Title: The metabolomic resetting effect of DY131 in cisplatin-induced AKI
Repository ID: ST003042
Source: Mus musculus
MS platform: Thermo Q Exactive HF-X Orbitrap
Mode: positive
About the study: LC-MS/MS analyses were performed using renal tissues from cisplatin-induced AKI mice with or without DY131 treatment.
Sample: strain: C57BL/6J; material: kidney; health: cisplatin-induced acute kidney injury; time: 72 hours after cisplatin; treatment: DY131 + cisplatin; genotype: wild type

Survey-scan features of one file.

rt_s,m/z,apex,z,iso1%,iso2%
406,166.0,6.2e5,-,-,-
407,258.1,4.2e8,1,0,1
407,259.1,3.7e7,1,13,-
407,104.1,1.3e7,1,6,-
407,184.1,5.2e6,-,-,-
407,772.3,2.5e6,-,-,-
407,125.0,1.5e6,-,-,-
407,794.3,1.3e6,1,26,-
407,99.0,4.7e5,-,-,-
408,226.1,7.2e6,1,8,-
408,483.2,5.8e5,-,-,-
408,553.2,5.0e5,-,-,-
408,283.0,4.9e5,-,-,-
408,280.1,8.4e6,1,9,-
408,537.2,3.4e6,1,22,-
408,221.0,5.0e5,-,-,-
408,362.1,4.5e5,-,-,-
409,296.1,2.5e6,1,9,-
409,189.1,8.9e5,-,-,-
409,195.1,7.7e5,-,-,-
409,336.1,6.2e5,-,-,-
410,302.2,8.0e5,1,14,-
410,288.1,4.6e5,-,-,-
411,147.1,2.8e6,-,-,-
411,334.2,1.7e6,-,-,-
411,244.1,1.3e6,-,-,-
412,248.1,3.2e6,-,-,-
412,132.1,8.2e5,-,-,-
413,176.1,1.7e6,-,-,-
413,255.1,1.1e6,-,-,-
413,159.1,9.0e5,-,-,-
414,216.1,2.6e7,1,5,-
414,238.0,1.5e6,1,8,-
414,198.1,1.1e6,-,-,-
414,431.1,9.8e5,-,-,-
414,332.2,9.7e5,-,-,-
414,304.2,5.5e5,-,-,-
416,186.1,4.8e5,-,-,-
416,326.1,4.5e5,-,-,-
417,290.2,2.8e7,1,14,1
419,148.1,1.3e8,1,6,1
419,130.0,2.5e7,1,5,-
419,84.0,1.6e7,1,4,-
419,102.1,6.5e6,1,3,-
419,154.1,9.9e5,-,-,-
419,786.2,1.1e6,1,38,-
420,170.1,1.2e7,1,21,1
420,124.1,1.8e6,-,-,-
421,276.1,1.1e7,1,12,-
421,175.1,1.2e6,-,-,-
421,262.1,1.1e6,-,-,-
423,174.1,1.3e6,-,-,-
425,335.2,1.2e6,-,-,-
426,176.1,1.4e6,1,4,8
427,134.0,1.8e6,1,4,-
429,242.1,1.2e7,1,7,1
429,384.1,8.0e5,1,13,-
429,252.1,6.2e5,1,8,-
429,264.1,5.1e5,-,-,-
429,184.1,4.0e5,1,20,-
430,219.1,1.5e6,1,7,-
430,256.1,4.4e5,-,-,-
431,162.1,6.5e6,1,6,-
431,144.1,1.5e6,-,-,-
431,222.1,9.9e5,-,-,-
431,320.2,4.0e5,-,-,-
432,306.2,9.7e6,1,13,2
433,470.0,1.1e6,1,12,-
433,241.1,1.3e6,-,-,-
434,200.0,6.0e5,-,-,-
436,245.1,7.1e5,-,-,-
437,156.1,5.1e6,1,6,-
437,261.1,2.2e6,1,11,-
437,110.1,1.2e6,-,-,-
437,351.2,6.0e5,1,18,-
440,227.1,4.1e5,-,-,-
443,205.1,1.2e7,1,7,1
443,130.0,1.1e6,1,5,-
443,188.1,6.4e5,1,8,-
444,229.1,2.2e6,1,9,8
444,560.1,2.0e6,1,17,-
444,128.1,4.7e5,-,-,-
444,347.2,4.3e5,-,-,-
446,182.1,5.7e5,-,-,-
448,348.1,2.0e6,-,-,-
450,348.1,1.3e7,1,10,2
450,136.1,3.5e6,-,-,-
450,351.2,4.1e5,-,-,-
451,347.2,7.0e5,-,-,-
452,276.1,5.0e6,1,11,2
452,235.1,5.5e5,1,9,13
453,241.0,3.8e6,1,6,8
453,333.1,5.5e5,1,13,-
453,332.1,5.3e5,-,-,-
454,204.1,2.8e6,-,-,-
454,138.1,1.8e6,1,7,-
454,173.0,1.7e6,-,-,-
454,186.1,1.5e6,1,9,-
454,608.1,9.3e5,1,20,5
454,99.0,9.2e5,-,-,-
454,144.1,6.6e5,-,-,-
454,140.0,5.9e5,-,-,-
457,664.1,8.1e5,1,25,6
457,361.1,4.6e5,-,-,-
462,345.1,1.3e6,1,27,-
462,246.1,4.0e5,-,-,-
464,247.1,1.2e7,1,10,1
464,345.1,3.4e6,1,10,-
464,363.1,7.5e5,-,-,-
464,180.1,6.1e5,-,-,-
465,489.1,2.6e6,1,16,3
467,137.0,3.2e6,-,-,-
467,349.1,2.2e6,1,10,-
467,358.1,8.5e5,1,16,-
467,405.0,5.1e5,-,-,-
468,586.2,4.7e5,1,22,9
471,237.1,5.5e5,-,-,-
472,284.1,4.2e5,1,11,-
478,112.1,8.9e5,-,-,-
478,192.0,4.3e5,1,6,-
479,324.1,6.2e5,1,9,-
480,428.0,6.8e5,1,12,-
481,234.1,2.7e6,1,11,-
482,123.1,1.8e6,-,-,-
483,277.1,4.0e6,1,11,1
483,248.1,6.8e5,1,11,-
484,142.0,1.3e7,1,2,-
484,283.0,8.2e5,-,-,-
484,364.1,4.0e5,-,-,-
487,223.1,1.2e6,1,10,-
487,305.1,6.3e5,1,10,-
487,335.1,4.1e5,1,12,-
494,247.1,6.4e6,1,10,-
497,184.1,1.1e8,1,5,1
498,262.0,4.4e6,1,3,-
498,367.1,2.0e6,1,11,-
498,206.1,7.0e5,-,-,-
498,104.1,5.8e5,-,-,-
499,125.0,6.7e5,-,-,-
499,286.1,4.7e5,1,10,-
500,338.1,5.6e5,1,10,18
509,234.1,1.3e6,1,11,-
511,203.1,8.2e5,1,9,-
526,242.6,2.5e6,1,3,-
526,243.1,6.0e5,-,-,-
529,175.1,7.4e6,1,5,-
538,147.1,2.2e6,-,-,-
538,130.1,1.0e6,1,6,-
541,189.2,3.7e6,1,6,-
547,161.1,4.8e5,-,-,-
549,246.2,7.0e6,1,11,-
552,357.2,5.0e5,1,18,6
557,369.2,4.1e5,1,20,-
595,122.1,9.6e5,-,-,-
597,226.2,7.7e5,1,13,-
597,208.2,5.5e5,-,-,-
597,145.0,4.9e5,-,-,-
598,169.1,6.1e5,-,-,-
689,87.1,6.0e5,-,-,-
716,87.1,6.5e5,-,-,-
